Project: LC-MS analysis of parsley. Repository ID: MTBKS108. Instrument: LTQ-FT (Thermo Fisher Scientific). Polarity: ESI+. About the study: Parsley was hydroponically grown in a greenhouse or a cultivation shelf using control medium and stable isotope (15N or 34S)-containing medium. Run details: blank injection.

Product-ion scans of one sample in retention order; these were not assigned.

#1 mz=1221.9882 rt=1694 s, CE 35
778.1077 (8), 839.3185 (4), 878.1105 (11), 879.1559 (15), 890.1342 (12), 978.1107 (27), 990.2354 (61), 991.0677 (10), 1090.1121 (100), 1091.2850 (5)

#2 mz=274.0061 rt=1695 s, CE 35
144.9746 (23), 147.0478 (9), 160.8810 (11), 173.0857 (8), 189.0917 (22), 201.2503 (8), 203.1245 (12), 215.2064 (7), 230.1175 (14), 233.0181 (100), 245.7460 (7), 251.2670 (7), 255.2379 (62), 256.0784 (57)

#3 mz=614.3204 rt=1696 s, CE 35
356.0925 (11), 470.4431 (19), 479.1135 (19), 541.4229 (30), 550.0154 (28), 560.3104 (19), 567.7112 (100), 569.2346 (30), 572.3254 (98), 573.0862 (20), 592.3569 (45), 595.7940 (46), 596.5322 (53), 599.0186 (28)

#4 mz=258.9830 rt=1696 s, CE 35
184.9582 (4), 217.9338 (100), 241.2629 (5)

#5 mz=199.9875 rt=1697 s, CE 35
158.8593 (100)

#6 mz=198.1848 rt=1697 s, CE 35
69.0754 (56), 81.0211 (60), 83.0346 (99), 93.0476 (46), 95.0200 (57), 96.9763 (100), 99.9167 (35), 104.9363 (39), 106.0247 (44), 107.0758 (61), 111.1178 (44), 121.1190 (52), 156.8879 (98), 180.1277 (49)

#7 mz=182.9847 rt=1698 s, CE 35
141.8658 (100)

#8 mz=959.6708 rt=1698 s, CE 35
913.1404 (10), 938.2614 (100), 941.7267 (42), 944.1328 (38), 945.4819 (35)

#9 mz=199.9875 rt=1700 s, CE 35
158.9676 (100)

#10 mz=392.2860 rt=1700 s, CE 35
149.0608 (100), 150.0686 (51), 166.8463 (29), 168.0186 (9), 258.3197 (8), 260.8320 (8), 261.7112 (6), 279.0568 (17), 280.0276 (30), 347.4073 (25), 350.8707 (15), 374.1986 (15), 381.8920 (16), 385.9803 (13)

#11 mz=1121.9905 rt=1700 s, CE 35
444.2693 (4), 552.1368 (5), 658.0934 (5), 678.8668 (4), 765.9824 (5), 778.1281 (17), 875.9524 (4), 878.1620 (35), 879.2087 (9), 890.0411 (49), 891.1013 (5), 989.6685 (22), 990.2710 (100), 991.3167 (20)

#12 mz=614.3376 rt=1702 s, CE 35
207.1316 (27), 355.4140 (18), 419.4230 (17), 483.2722 (14), 554.6280 (11), 556.3316 (24), 557.2712 (24), 567.6181 (11), 573.0241 (29), 584.6745 (13), 588.7653 (22), 589.4761 (48), 595.7684 (100), 596.3891 (54)

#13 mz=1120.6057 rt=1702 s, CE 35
534.2114 (17), 666.7117 (66), 879.3914 (27), 989.9054 (100), 990.6348 (25), 1076.4675 (59)

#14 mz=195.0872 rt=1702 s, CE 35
89.0211 (6), 133.0580 (5), 138.0884 (100), 151.1097 (5), 177.1031 (18)

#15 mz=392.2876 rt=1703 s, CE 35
149.0501 (100), 149.9951 (44), 167.0826 (16), 168.0363 (13), 278.8848 (11), 279.9595 (48), 288.2680 (7), 346.0377 (27), 347.1006 (13), 351.0236 (18), 368.9746 (13), 371.2140 (17), 374.0831 (38), 382.9640 (9)

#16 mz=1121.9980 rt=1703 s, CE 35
666.1454 (11), 678.3371 (5), 758.3911 (5), 778.2053 (17), 779.3873 (9), 790.1210 (8), 878.1086 (17), 879.1415 (14), 890.1666 (54), 891.0066 (4), 990.1780 (100), 991.2770 (17)

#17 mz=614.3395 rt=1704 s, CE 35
292.6969 (29), 381.2136 (48), 433.3208 (24), 488.2862 (21), 489.8330 (54), 525.7566 (42), 557.9451 (29), 567.4514 (33), 568.3615 (44), 570.7343 (74), 583.9250 (30), 595.7886 (100), 596.6188 (71), 598.6526 (22)

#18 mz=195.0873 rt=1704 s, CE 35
89.0343 (8), 133.1134 (6), 137.9779 (100), 151.1413 (5), 177.0535 (17)

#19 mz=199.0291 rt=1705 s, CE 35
69.0071 (21), 72.0951 (10), 81.0113 (22), 82.9288 (40), 92.9850 (21), 95.0986 (24), 97.0822 (36), 107.0593 (27), 111.0998 (29), 114.0711 (13), 120.9659 (24), 128.0983 (11), 157.9080 (100), 181.1499 (11)

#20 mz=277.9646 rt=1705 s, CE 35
235.2281 (100), 237.2944 (4), 249.9887 (7), 259.2230 (11), 260.1166 (21)

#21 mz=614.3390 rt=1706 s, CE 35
289.1759 (100), 451.3959 (86), 478.9045 (65), 517.5936 (38), 523.6303 (88), 544.9312 (54), 558.8145 (32), 568.1184 (42), 569.6270 (42), 571.8036 (43), 596.3174 (37), 596.9990 (32), 598.4423 (45), 604.9211 (65)

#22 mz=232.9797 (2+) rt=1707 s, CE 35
191.8308 (100), 209.9058 (19), 217.9201 (13)

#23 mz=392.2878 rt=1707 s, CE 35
148.9448 (100), 150.0436 (47), 167.0213 (25), 168.0448 (13), 245.1848 (11), 265.0203 (12), 275.0411 (8), 279.7151 (29), 310.0107 (9), 311.1032 (8), 347.1196 (11), 350.7233 (25), 374.0477 (27), 374.8794 (20)

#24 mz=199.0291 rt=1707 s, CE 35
68.9630 (23), 81.0302 (22), 83.0654 (35), 92.9972 (17), 95.0521 (18), 97.0031 (33), 100.0057 (12), 107.0257 (24), 111.0342 (32), 113.9742 (14), 121.0899 (19), 128.1299 (12), 157.8755 (100), 181.0603 (12)

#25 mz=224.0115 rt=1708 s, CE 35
152.1602 (13), 153.1394 (16), 167.1726 (5), 182.8677 (100), 203.1028 (6), 205.0098 (8), 206.0900 (22), 207.1682 (24), 208.1659 (27), 209.0851 (7)

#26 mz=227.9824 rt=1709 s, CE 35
186.8721 (100), 210.0642 (6)

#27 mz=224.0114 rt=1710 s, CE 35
95.0711 (5), 152.0814 (13), 153.0495 (15), 182.9954 (100), 204.0269 (5), 205.1157 (11), 206.2066 (10), 207.1291 (24), 208.1753 (9), 209.1581 (8)

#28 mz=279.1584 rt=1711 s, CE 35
148.9256 (22), 167.0033 (9), 204.8183 (100), 237.8985 (6)

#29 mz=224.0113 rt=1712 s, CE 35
151.9103 (7), 152.9749 (23), 182.8653 (100), 195.2060 (12), 201.1351 (4), 206.0241 (17), 207.0819 (44), 208.1245 (27)

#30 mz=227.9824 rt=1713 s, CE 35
186.9945 (100)

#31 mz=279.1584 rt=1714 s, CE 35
149.0621 (34), 166.9998 (9), 205.0003 (100), 238.0070 (9), 260.9942 (7)

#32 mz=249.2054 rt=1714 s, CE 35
101.1140 (8), 115.0284 (35), 117.0413 (18), 132.9394 (4), 173.1344 (100), 174.8728 (9), 193.1350 (6), 203.0473 (11), 231.0051 (20)

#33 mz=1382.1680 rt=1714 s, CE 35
1320.8127 (28), 1339.7051 (25), 1370.2245 (100)

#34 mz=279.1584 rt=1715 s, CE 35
95.0087 (6), 132.1172 (5), 149.1231 (17), 150.0605 (15), 204.9503 (57), 205.9142 (100), 238.8433 (36), 252.1133 (14), 257.0601 (14), 262.0565 (38), 263.2144 (7), 265.2968 (7), 274.0599 (10)

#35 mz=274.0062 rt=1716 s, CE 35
150.0748 (7), 161.1600 (7), 163.1166 (8), 197.0147 (6), 199.2450 (7), 203.1906 (25), 215.0566 (7), 228.1230 (18), 230.8904 (14), 233.1106 (100), 238.0353 (9), 250.9944 (27), 256.2038 (75), 259.9903 (8)

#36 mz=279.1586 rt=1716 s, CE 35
149.0102 (27), 166.9151 (8), 204.8271 (100), 237.8439 (9), 261.1795 (6)

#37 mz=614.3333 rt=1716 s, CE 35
221.1077 (7), 391.9734 (10), 472.0010 (38), 483.9739 (10), 488.0021 (10), 489.0572 (13), 541.3176 (20), 553.7820 (41), 572.7300 (100), 578.8932 (8), 592.6791 (37), 595.6153 (29), 596.4872 (17), 597.5395 (19)

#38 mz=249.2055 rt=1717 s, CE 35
101.0376 (7), 115.0177 (38), 116.9850 (14), 173.1172 (100), 175.0364 (11), 192.9832 (7), 203.0252 (9), 205.1029 (6), 231.0752 (24)

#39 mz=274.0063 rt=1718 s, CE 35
119.9791 (5), 175.1609 (16), 191.9578 (9), 199.1853 (9), 203.0990 (24), 213.2171 (6), 218.1372 (9), 231.2031 (11), 232.9792 (100), 237.2271 (7), 245.1158 (7), 251.1421 (19), 255.2385 (57), 256.1022 (67)

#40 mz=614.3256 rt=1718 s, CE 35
286.9986 (6), 481.9926 (12), 568.2272 (76), 569.3114 (9), 570.8741 (52), 572.8379 (22), 576.8015 (14), 577.4647 (9), 590.1989 (13), 595.7809 (100), 596.4022 (25), 601.9463 (61), 602.7482 (55)

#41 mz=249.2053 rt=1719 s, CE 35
114.8845 (33), 116.9462 (12), 173.0193 (100), 175.1727 (8), 193.1506 (6), 203.0839 (6), 208.0564 (11), 221.0931 (6), 231.1386 (15)

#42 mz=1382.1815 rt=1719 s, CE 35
1382.3190 (100)

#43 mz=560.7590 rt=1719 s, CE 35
327.1961 (50), 434.7471 (19), 462.0400 (76), 496.9128 (51), 515.0624 (39), 516.0336 (56), 519.6818 (23), 522.7094 (41), 532.6547 (100), 535.2234 (52), 537.5172 (29), 543.1625 (46), 543.9933 (72), 549.3355 (47)

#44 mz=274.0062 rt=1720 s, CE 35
94.9737 (8), 102.0048 (8), 123.0981 (13), 132.9324 (13), 184.8899 (11), 195.1930 (8), 197.1328 (9), 199.2267 (12), 211.9286 (7), 215.0591 (6), 232.7829 (100), 244.2344 (6), 246.1488 (12), 250.9599 (24)

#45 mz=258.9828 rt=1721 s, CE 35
184.9308 (4), 217.9830 (100), 231.1052 (5), 241.1206 (9)

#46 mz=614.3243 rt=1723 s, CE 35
176.9852 (30), 223.9794 (17), 265.2816 (29), 514.1995 (19), 554.1638 (34), 557.8177 (21), 572.5601 (24), 573.3121 (42), 577.6678 (58), 590.9515 (39), 595.4816 (90), 596.1580 (100), 597.2730 (17), 611.4766 (52)

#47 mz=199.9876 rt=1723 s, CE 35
158.8799 (100)

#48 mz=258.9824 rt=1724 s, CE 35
184.9348 (4), 217.9060 (100), 240.1382 (5), 241.1408 (9)

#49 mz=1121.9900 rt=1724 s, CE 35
443.0978 (7), 666.1598 (4), 766.2374 (5), 778.1837 (19), 790.2336 (9), 878.3091 (45), 879.1823 (9), 890.1299 (29), 990.1545 (100), 991.1208 (5)

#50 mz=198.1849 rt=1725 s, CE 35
68.9220 (41), 79.0440 (27), 80.9844 (46), 82.9310 (96), 93.0356 (44), 95.0967 (42), 96.9148 (100), 104.9788 (35), 106.0500 (34), 107.0484 (61), 114.0828 (32), 120.9842 (45), 128.0969 (33), 180.0387 (33)

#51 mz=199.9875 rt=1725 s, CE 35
158.9386 (100)

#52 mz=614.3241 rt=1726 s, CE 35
478.8952 (9), 498.7136 (28), 500.6939 (13), 542.0517 (22), 549.8809 (13), 569.3215 (21), 570.7440 (52), 572.8224 (77), 577.1229 (43), 579.0137 (11), 595.3882 (100), 596.3426 (58), 597.2888 (64), 605.5089 (23)

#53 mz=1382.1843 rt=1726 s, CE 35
1242.2629 (100)

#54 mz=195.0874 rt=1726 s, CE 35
89.0323 (7), 133.0617 (11), 138.0744 (100), 150.9879 (7), 154.0234 (4), 177.0899 (14)

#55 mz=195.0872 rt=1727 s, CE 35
88.9876 (10), 109.9935 (4), 133.0205 (9), 138.0825 (100), 151.0038 (7), 177.0338 (15)

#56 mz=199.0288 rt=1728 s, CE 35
68.9720 (20), 80.9497 (18), 83.0308 (35), 92.9724 (16), 95.0343 (19), 97.0512 (32), 100.1073 (8), 106.9781 (15), 111.0180 (25), 114.1438 (12), 121.0151 (18), 158.0307 (100), 163.1749 (9), 181.1537 (10)

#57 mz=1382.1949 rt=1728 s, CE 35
1335.5571 (100), 1348.3027 (23), 1363.5317 (60)

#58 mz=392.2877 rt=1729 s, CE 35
149.0106 (100), 150.0374 (56), 167.0322 (18), 168.0266 (23), 260.0326 (11), 264.1631 (6), 279.0565 (13), 280.0038 (15), 346.1717 (13), 347.2738 (28), 351.0221 (23), 371.2353 (7), 374.1277 (14), 375.3021 (12)

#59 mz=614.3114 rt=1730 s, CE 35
256.9613 (44), 286.1437 (55), 374.3214 (26), 447.1514 (23), 532.5768 (17), 551.9573 (17), 557.3218 (21), 558.4603 (44), 559.9975 (15), 567.4698 (29), 577.3528 (18), 590.0794 (17), 596.1984 (100), 597.3874 (54)

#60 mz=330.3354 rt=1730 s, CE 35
253.8001 (5), 286.3135 (9), 288.2994 (8), 289.1003 (9), 312.3738 (100), 313.3836 (6)
